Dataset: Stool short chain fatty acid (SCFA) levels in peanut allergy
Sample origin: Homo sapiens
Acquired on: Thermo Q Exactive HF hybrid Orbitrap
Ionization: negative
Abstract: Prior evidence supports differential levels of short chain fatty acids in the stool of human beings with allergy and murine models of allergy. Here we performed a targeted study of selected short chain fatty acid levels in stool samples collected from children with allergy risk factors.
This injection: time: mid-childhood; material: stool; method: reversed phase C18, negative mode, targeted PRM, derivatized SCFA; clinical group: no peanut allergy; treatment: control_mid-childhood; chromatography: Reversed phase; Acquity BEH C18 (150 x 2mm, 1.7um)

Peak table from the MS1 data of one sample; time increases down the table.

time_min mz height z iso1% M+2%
8.65 346.1361 9.2e3 - - -
8.65 388.1024 1.8e4 - - -
8.65 341.0549 1.1e4 - - -
8.65 483.9959 1.1e4 1 51 57
8.65 280.0878 1.0e4 - - -
8.65 373.1552 9.1e3 - - -
8.65 373.0896 7.7e3 - - -
8.65 265.9101 7.1e3 - - -
8.65 252.8828 7.0e3 - - -
8.65 187.9408 6.5e3 - - -
8.65 487.0013 6.2e3 - - -
8.65 299.1317 5.7e3 - - -
8.66 397.1296 8.4e3 - - -
8.66 445.0639 8.3e3 - - -
8.66 219.9224 6.5e3 - - -
8.66 188.9321 6.4e3 - - -
8.66 169.0494 6.1e3 - - -
8.66 347.0718 2.1e4 - - -
8.66 259.9088 6.6e3 - - -
8.66 396.8812 5.8e3 - - -
8.66 269.0557 1.3e4 - - -
8.66 439.1402 7.7e3 - - -
8.67 167.1065 2.0e4 - - -
8.67 390.9009 7.0e3 - - -
8.67 389.8910 6.8e3 - - -
8.67 355.1113 6.8e3 - - -
8.68 197.0809 5.8e3 - - -
8.68 360.8573 1.2e4 - - -
8.68 283.1005 9.9e3 - - -
8.68 415.0595 7.4e3 - - -
8.68 350.9232 6.5e3 - - -
8.69 447.2206 1.6e4 - - -
8.69 409.1296 1.1e4 - - -
8.69 233.9462 6.9e3 - - -
8.69 411.8541 6.5e3 - - -
8.69 267.8863 6.4e3 - - -
8.69 351.9005 6.3e3 - - -
8.69 247.0736 1.5e4 - - -
8.69 352.9115 6.0e3 - - -
8.69 242.8738 5.7e3 - - -
8.69 244.9389 6.0e3 - - -
8.69 237.9554 6.0e3 - - -
8.70 342.1455 1.5e4 - - -
8.70 363.8689 9.5e3 - - -
8.70 209.9204 6.1e3 - - -
8.70 318.9516 6.0e3 - - -
8.70 237.8969 5.8e3 - - -
8.71 186.1124 7.2e3 - - -
8.71 247.8895 6.7e3 - - -
8.72 373.1496 1.7e4 - - -
8.73 162.0184 9.7e3 - - -
8.73 169.0494 6.3e3 - - -
8.73 222.9054 6.2e3 - - -
8.73 341.1598 8.6e3 - - -
8.73 430.9277 7.0e3 - - -
8.74 174.9957 1.5e4 - - -
8.74 263.8889 7.4e3 - - -
8.74 215.0665 6.2e3 - - -
8.74 234.1573 5.8e3 - - -
8.75 181.0153 1.0e4 - - -
8.75 361.2014 8.6e3 - - -
8.75 329.1599 6.4e3 - - -
8.75 411.8541 5.9e3 - - -
8.75 320.8705 6.0e3 - - -
8.76 425.1611 1.8e4 - - -
8.76 199.8987 1.4e4 - - -
8.76 250.1252 8.6e3 - - -
8.76 177.9045 6.4e3 - - -
8.76 182.9204 5.7e3 - - -
8.76 219.8618 6.3e3 - - -
8.76 424.9110 6.2e3 - - -
8.77 182.1372 1.3e4 - - -
8.77 267.8474 1.4e4 - - -
8.77 269.1390 8.6e3 - - -
8.77 415.0595 6.6e3 - - -
8.77 288.1024 6.5e3 - - -
8.77 153.8673 6.7e3 - - -
8.78 236.0670 6.6e3 - - -
8.79 188.9321 6.1e3 - - -
8.79 297.0796 6.1e3 - - -
8.80 351.1921 1.1e4 - - -
8.80 253.9545 1.0e4 - - -
8.81 328.1300 1.5e4 - - -
8.81 173.1172 9.3e3 - - -
8.82 345.1702 1.2e4 - - -
8.82 213.1123 1.0e4 - - -
8.82 271.1547 8.6e3 - - -
8.82 233.9658 7.0e3 - - -
8.82 344.1249 9.3e3 - - -
8.82 384.8839 7.6e3 - - -
8.82 367.9059 6.4e3 - - -
8.82 388.8780 5.9e3 - - -
8.82 369.1371 7.0e3 - - -
8.83 215.0090 2.3e4 - - -
8.83 425.1247 1.4e4 - - -
8.83 267.8724 1.0e4 - - -
8.83 349.1086 1.3e4 - - -
8.83 178.8142 5.9e3 - - -
8.83 371.1892 5.8e3 - - -
8.84 362.8746 1.2e4 - - -
